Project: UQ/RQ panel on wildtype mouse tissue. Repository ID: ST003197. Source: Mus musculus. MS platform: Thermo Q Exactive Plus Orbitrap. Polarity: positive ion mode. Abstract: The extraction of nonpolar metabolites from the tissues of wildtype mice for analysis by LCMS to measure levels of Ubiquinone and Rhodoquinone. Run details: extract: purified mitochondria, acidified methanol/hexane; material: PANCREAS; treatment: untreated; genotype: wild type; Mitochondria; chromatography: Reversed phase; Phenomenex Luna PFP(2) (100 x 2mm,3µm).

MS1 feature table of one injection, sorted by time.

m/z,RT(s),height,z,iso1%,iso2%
846.481,27,2.7e4,-,-,-
892.482,27,2.6e4,-,-,-
913.573,27,2.4e4,-,-,-
672.407,27,4.1e4,-,-,-
828.535,27,4.0e4,-,-,-
650.394,27,3.5e4,-,-,-
853.517,27,2.5e4,-,-,-
708.506,27,3.7e4,-,-,-
944.485,28,2.7e4,-,-,-
845.597,28,2.2e4,-,-,-
929.601,28,3.4e4,-,-,-
799.549,28,2.8e4,-,-,-
820.588,28,5.7e4,-,-,-
800.544,28,2.3e4,-,-,-
831.553,28,3.8e4,-,-,-
922.716,28,3.5e4,-,-,-
930.593,28,3.4e4,-,-,-
912.559,28,3.2e4,-,-,-
765.527,28,7.1e4,-,-,-
952.768,28,6.0e4,-,-,-
797.577,28,4.4e4,-,-,-
822.601,28,3.4e4,-,-,-
824.615,28,3.0e4,-,-,-
680.477,28,2.8e4,-,-,-
688.523,28,4.2e4,-,-,-
628.370,28,4.1e4,-,-,-
779.560,28,3.9e4,-,-,-
658.510,28,2.3e4,-,-,-
737.576,28,2.2e4,-,-,-
616.459,28,2.2e4,-,-,-
763.752,28,2.1e4,-,-,-
830.555,29,7.2e4,-,-,-
757.559,29,7.0e4,-,-,-
773.606,29,6.5e4,-,-,-
774.619,29,5.5e4,-,-,-
843.681,29,5.3e4,-,-,-
634.450,29,4.2e4,-,-,-
708.499,29,4.2e4,-,-,-
765.621,29,3.5e4,-,-,-
825.474,29,2.2e4,-,-,-
941.786,29,2.2e4,-,-,-
866.672,29,7.8e4,-,-,-
802.648,29,7.0e4,-,-,-
706.534,29,5.6e4,-,-,-
620.440,29,5.3e4,-,-,-
833.584,29,5.1e4,-,-,-
758.797,29,4.4e4,-,-,-
788.915,29,4.0e4,-,-,-
858.729,29,4.0e4,-,-,-
953.774,29,3.9e4,-,-,-
678.476,29,3.7e4,1,46,-
644.496,29,3.4e4,-,-,-
867.662,29,3.4e4,-,-,-
892.661,29,2.7e4,-,-,-
703.570,29,7.9e4,1,45,-
768.783,29,6.9e4,-,-,-
886.754,29,6.1e4,-,-,-
758.853,29,5.6e4,-,-,-
884.746,29,4.7e4,1,77,-
914.758,29,4.5e4,-,-,-
976.771,29,3.8e4,-,-,-
606.365,29,3.4e4,-,-,-
686.544,29,2.8e4,-,-,-
650.389,29,2.5e4,-,-,-
642.515,29,2.5e4,-,-,-
872.710,29,2.5e4,-,-,-
635.461,29,2.3e4,-,-,-
692.410,29,2.2e4,-,-,-
768.261,29,8.0e4,-,-,-
758.274,29,5.0e4,1,55,-
940.776,29,3.3e4,-,-,-
672.522,29,3.0e4,-,-,-
978.785,29,2.9e4,-,-,-
614.482,29,2.4e4,-,-,-
652.410,29,6.7e4,-,-,-
696.436,29,4.1e4,-,-,-
803.632,29,3.4e4,-,-,-
604.363,29,3.3e4,-,-,-
798.580,29,3.1e4,-,-,-
979.671,29,3.0e4,-,-,-
768.320,29,6.6e4,-,-,-
989.655,29,6.2e4,1,64,-
648.378,29,3.5e4,-,-,-
826.465,29,2.2e4,-,-,-
620.434,29,4.6e4,-,-,-
882.599,30,2.5e4,-,-,-
958.523,30,2.4e4,-,-,-
846.480,30,2.4e4,-,-,-
844.604,30,4.1e4,-,-,-
874.477,30,3.9e4,-,-,-
823.473,30,3.0e4,-,-,-
835.600,30,3.7e4,-,-,-
862.538,30,3.6e4,-,-,-
774.524,30,6.2e4,-,-,-
856.520,30,4.1e4,-,-,-
861.547,30,3.7e4,-,-,-
866.654,30,2.4e4,-,-,-
882.473,30,2.4e4,-,-,-
824.472,30,3.1e4,-,-,-
932.530,30,2.8e4,-,-,-
865.577,30,2.8e4,-,-,-
855.568,30,2.4e4,-,-,-
879.568,30,2.2e4,-,-,-
845.606,30,2.2e4,-,-,-
842.551,31,2.6e4,-,-,-
892.479,31,2.4e4,-,-,-
814.657,31,6.7e4,-,-,-
831.552,31,2.4e4,-,-,-
996.664,31,6.7e4,1,55,27
988.646,31,5.2e4,-,-,-
775.233,31,5.1e4,1,46,-
720.294,31,3.8e4,1,33,-
964.643,31,3.4e4,-,-,-
962.624,31,3.1e4,-,-,-
715.303,31,4.7e4,-,-,-
781.253,31,3.7e4,-,-,-
980.631,31,2.8e4,1,59,-
982.646,31,2.2e4,-,-,-
828.544,31,2.8e4,-,-,-
774.547,31,4.8e4,1,52,-
834.618,32,5.8e4,-,-,-
820.582,32,3.2e4,-,-,-
645.546,32,2.4e4,-,-,-
930.620,32,3.7e4,-,-,-
856.517,32,3.6e4,-,-,-
881.611,32,6.9e4,-,-,-
815.520,32,5.5e4,-,-,-
890.596,32,5.9e4,-,-,-
929.587,32,3.1e4,-,-,-
927.510,32,2.5e4,-,-,-
832.243,32,3.8e4,-,-,-
890.608,34,2.6e4,-,-,-
830.518,34,2.2e4,-,-,-
758.227,34,6.2e4,-,-,-
834.494,35,3.2e4,-,-,-
828.515,35,2.6e4,-,-,-
931.521,35,7.9e4,1,51,-
928.576,35,2.8e4,-,-,-
881.511,35,2.5e4,-,-,-
882.481,35,2.3e4,-,-,-
806.512,35,4.5e4,-,-,-
874.484,36,4.9e4,-,-,-
833.244,36,3.0e4,-,-,-
830.529,36,2.9e4,-,-,-
761.217,36,2.2e4,-,-,-
890.457,36,3.7e4,-,-,-
815.541,36,5.3e4,-,-,-
908.504,36,2.3e4,-,-,-
881.591,37,3.9e4,-,-,-
815.690,37,2.8e4,-,-,-
834.507,37,2.6e4,-,-,-
835.519,37,2.5e4,-,-,-
957.528,37,6.9e4,1,54,24
929.544,37,3.4e4,-,-,-
928.607,37,4.1e4,-,-,-
828.514,37,3.8e4,-,-,-
875.493,37,3.2e4,-,-,-
862.547,37,3.9e4,-,-,-
933.532,37,3.0e4,-,-,-
865.587,37,2.2e4,-,-,-
850.479,37,2.1e4,-,-,-
815.527,37,5.8e4,-,-,-
892.467,37,2.7e4,-,-,-
693.531,37,2.6e4,-,-,-
831.529,37,2.4e4,-,-,-
828.523,38,3.3e4,1,62,-
892.476,38,2.7e4,1,69,-
842.558,38,2.6e4,-,-,-
870.471,38,2.2e4,-,-,-
944.483,38,3.9e4,1,68,-
703.564,38,3.5e4,-,-,-
928.600,38,5.4e4,-,-,-
807.582,38,5.0e4,-,-,-
797.567,38,2.4e4,-,-,-
778.563,38,5.5e4,1,35,-
765.510,38,5.0e4,-,-,-
891.466,38,2.2e4,-,-,-
774.527,38,4.6e4,-,-,-
830.544,38,4.3e4,-,-,-
842.566,38,3.6e4,-,-,-
930.622,38,3.3e4,-,-,-
834.237,38,2.1e4,-,-,-
802.634,38,2.1e4,-,-,-
773.601,39,3.5e4,-,-,-
844.611,39,3.1e4,-,-,-
634.447,39,2.2e4,-,-,-
865.574,39,2.7e4,-,-,-
631.556,39,2.5e4,-,-,-
729.554,39,2.2e4,-,-,-
855.568,39,2.3e4,-,-,-
796.572,39,6.1e4,-,-,-
731.535,39,4.5e4,-,-,-
819.584,39,5.9e4,-,-,-
693.538,39,2.5e4,-,-,-
826.457,39,2.4e4,-,-,-
932.530,39,2.2e4,-,-,-
749.517,39,6.8e4,-,-,-
768.178,39,2.5e4,-,-,-
831.530,39,2.4e4,-,-,-
797.578,40,2.5e4,-,-,-
933.535,40,2.6e4,-,-,-
866.475,40,2.2e4,-,-,-
728.552,40,7.6e4,-,-,-
634.437,40,2.2e4,-,-,-
692.524,40,7.5e4,-,-,-
823.467,40,3.6e4,-,-,-
825.472,40,3.0e4,1,77,-
861.537,40,2.7e4,-,-,-
775.539,40,2.7e4,-,-,-
768.180,40,2.3e4,-,-,-
616.462,41,5.5e4,1,26,-
822.460,41,6.4e4,-,-,-
815.545,41,4.0e4,-,-,-
875.502,41,3.0e4,-,-,-
939.479,41,2.5e4,-,-,-
703.571,41,4.2e4,-,-,-
722.505,41,4.2e4,-,-,-
774.547,41,4.2e4,-,-,-
832.581,41,2.3e4,-,-,-
929.557,41,3.1e4,-,-,-
824.471,41,3.8e4,-,-,-
891.464,42,2.1e4,-,-,-
674.507,42,3.8e4,-,-,-
857.520,42,2.7e4,-,-,-
815.519,42,5.6e4,-,-,-
758.221,42,5.5e4,-,-,-
833.251,42,2.6e4,-,-,-
875.489,42,2.6e4,-,-,-
602.214,42,2.5e4,1,34,-
945.480,42,2.4e4,-,-,-
830.557,43,5.5e4,-,-,-
765.527,43,3.3e4,-,-,-
624.197,43,2.8e4,1,50,-
820.579,43,3.0e4,-,-,-
890.600,43,6.3e4,-,-,-
815.518,43,5.6e4,-,-,-
748.631,43,3.4e4,-,-,-
758.853,43,2.4e4,-,-,-
835.603,43,2.4e4,-,-,-
833.582,43,2.3e4,-,-,-
855.570,43,2.2e4,-,-,-
874.733,43,5.0e4,-,-,-
832.594,43,4.1e4,-,-,-
759.215,43,4.9e4,-,-,-
875.506,43,2.7e4,-,-,-
913.572,43,2.7e4,1,55,-
908.598,43,2.3e4,-,-,-
900.555,43,2.2e4,-,-,-
903.588,44,7.4e4,-,-,-
864.572,44,5.8e4,1,49,-
627.747,44,2.3e4,-,-,-
923.509,44,2.1e4,-,-,-
854.584,44,5.1e4,-,-,-
830.539,44,5.7e4,-,-,-
884.526,44,4.8e4,-,-,-
912.570,44,4.8e4,-,-,-
930.620,44,4.2e4,-,-,-
928.578,44,6.3e4,-,-,-
815.543,44,4.5e4,-,-,-
708.499,44,2.4e4,1,57,-
933.525,44,3.5e4,-,-,-
842.666,44,2.8e4,-,-,-
886.549,44,6.5e4,-,-,-
878.575,44,5.8e4,-,-,-
815.702,45,5.4e4,-,-,-
897.489,45,2.2e4,-,-,-
706.535,45,2.2e4,-,-,-
805.557,45,7.2e4,-,-,-
827.578,45,4.5e4,-,-,-
731.534,45,2.7e4,-,-,-
901.531,45,2.7e4,-,-,-
820.523,45,6.4e4,1,70,-
929.573,45,3.5e4,-,-,-
874.487,45,6.7e4,1,60,-
800.550,45,5.2e4,1,48,-
833.440,45,4.4e4,-,-,-
929.588,45,3.9e4,-,-,-
631.555,45,2.9e4,-,-,-
922.719,45,2.2e4,-,-,-
830.526,45,6.9e4,-,-,-
947.501,45,3.0e4,-,-,-
835.604,45,2.3e4,-,-,-
756.548,45,7.2e4,-,-,-
860.530,45,6.4e4,-,-,-
799.540,45,4.2e4,-,-,-
822.488,45,3.8e4,-,-,-
831.541,45,3.3e4,-,-,-
775.541,45,2.3e4,-,-,-
916.525,45,2.2e4,-,-,-
908.601,46,2.5e4,-,-,-
926.739,46,6.6e4,-,-,-
758.232,46,6.0e4,-,-,-
828.489,46,5.7e4,-,-,-
765.524,46,4.4e4,-,-,-
731.542,47,3.2e4,-,-,-
932.503,47,3.6e4,-,-,-
891.470,47,2.1e4,-,-,-
842.556,47,3.0e4,-,-,-
807.560,48,5.7e4,-,-,-
758.220,48,5.4e4,-,-,-
834.238,48,2.9e4,-,-,-
826.464,48,2.7e4,-,-,-
929.571,48,3.0e4,-,-,-
878.584,48,3.6e4,-,-,-
813.673,48,4.5e4,-,-,-
797.576,48,2.9e4,-,-,-
864.577,48,5.2e4,1,57,-
798.547,48,2.5e4,-,-,-
802.649,48,2.3e4,-,-,-
944.486,49,3.4e4,-,-,-
765.510,49,4.4e4,-,-,-
773.601,49,3.2e4,-,-,-
693.526,49,3.2e4,-,-,-
927.514,49,3.1e4,-,-,-
731.549,49,3.5e4,-,-,-
869.469,49,5.1e4,-,-,-
928.602,50,4.8e4,-,-,-
878.571,50,4.1e4,-,-,-
945.477,50,2.3e4,-,-,-
891.463,50,2.5e4,-,-,-
815.545,50,4.5e4,-,-,-
828.527,50,4.0e4,-,-,-
832.585,51,3.1e4,-,-,-
875.502,51,2.9e4,-,-,-
929.557,51,2.7e4,-,-,-
731.535,51,3.1e4,-,-,-
842.564,51,3.0e4,-,-,-
688.520,51,2.4e4,-,-,-
878.579,51,4.0e4,-,-,-
891.465,52,2.5e4,-,-,-
833.244,52,3.4e4,-,-,-
927.753,52,4.1e4,-,-,-
832.592,52,3.2e4,-,-,-
773.584,52,2.8e4,-,-,-
753.562,52,7.4e4,-,-,-
688.528,52,2.1e4,-,-,-
758.218,52,4.9e4,-,-,-
875.489,53,2.7e4,-,-,-
831.548,53,2.6e4,-,-,-
722.502,53,2.9e4,-,-,-
878.585,53,4.1e4,-,-,-
768.927,53,3.1e4,-,-,-
798.534,53,4.5e4,-,-,-
748.531,54,7.6e4,-,-,-
797.567,54,6.1e4,-,-,-
758.232,54,4.9e4,-,-,-
930.622,54,3.4e4,-,-,-
870.484,55,2.3e4,-,-,-
945.477,55,2.3e4,-,-,-
826.455,55,3.3e4,-,-,-
758.220,55,5.3e4,-,-,-
823.468,55,3.7e4,-,-,-
807.561,56,6.2e4,-,-,-
862.542,56,3.6e4,-,-,-
798.537,56,3.4e4,-,-,-
865.576,56,2.9e4,-,-,-
844.616,56,2.9e4,-,-,-
929.573,56,2.7e4,-,-,-
779.562,56,2.5e4,-,-,-
709.498,56,4.5e4,-,-,-
927.513,56,3.3e4,-,-,-
855.566,56,2.2e4,-,-,-
908.632,56,2.2e4,-,-,-
864.599,56,4.9e4,-,-,-
842.559,56,3.3e4,-,-,-
931.516,56,5.7e4,-,-,-
874.482,56,4.5e4,-,-,-
773.594,56,2.4e4,-,-,-
832.592,56,3.0e4,-,-,-
822.460,57,7.0e4,-,-,-
731.560,57,3.3e4,-,-,-
930.622,57,3.2e4,-,-,-
775.540,57,2.2e4,-,-,-
824.471,57,4.1e4,-,-,-
826.481,57,2.5e4,-,-,-
813.672,57,4.4e4,-,-,-
929.561,57,3.2e4,-,-,-
879.574,57,2.2e4,-,-,-
856.521,57,6.6e4,-,-,-
807.561,57,5.4e4,-,-,-
721.551,57,4.7e4,-,-,-
820.603,57,6.7e4,-,-,-
768.784,58,6.3e4,-,-,-
830.550,58,5.4e4,-,-,-
862.540,58,3.5e4,-,-,-
832.247,58,3.7e4,-,-,-
797.578,58,3.2e4,-,-,-
835.604,58,2.4e4,-,-,-
821.594,58,2.3e4,-,-,-
884.528,58,5.3e4,-,-,-
798.530,58,3.4e4,-,-,-
874.483,59,5.0e4,-,-,-
864.575,59,5.0e4,1,57,-
886.556,59,4.9e4,-,-,-
774.523,59,3.2e4,-,-,-
768.927,59,3.1e4,-,-,-
831.557,59,2.6e4,-,-,-
828.518,59,4.8e4,1,49,-
758.220,59,5.0e4,-,-,-
815.545,59,4.1e4,-,-,-
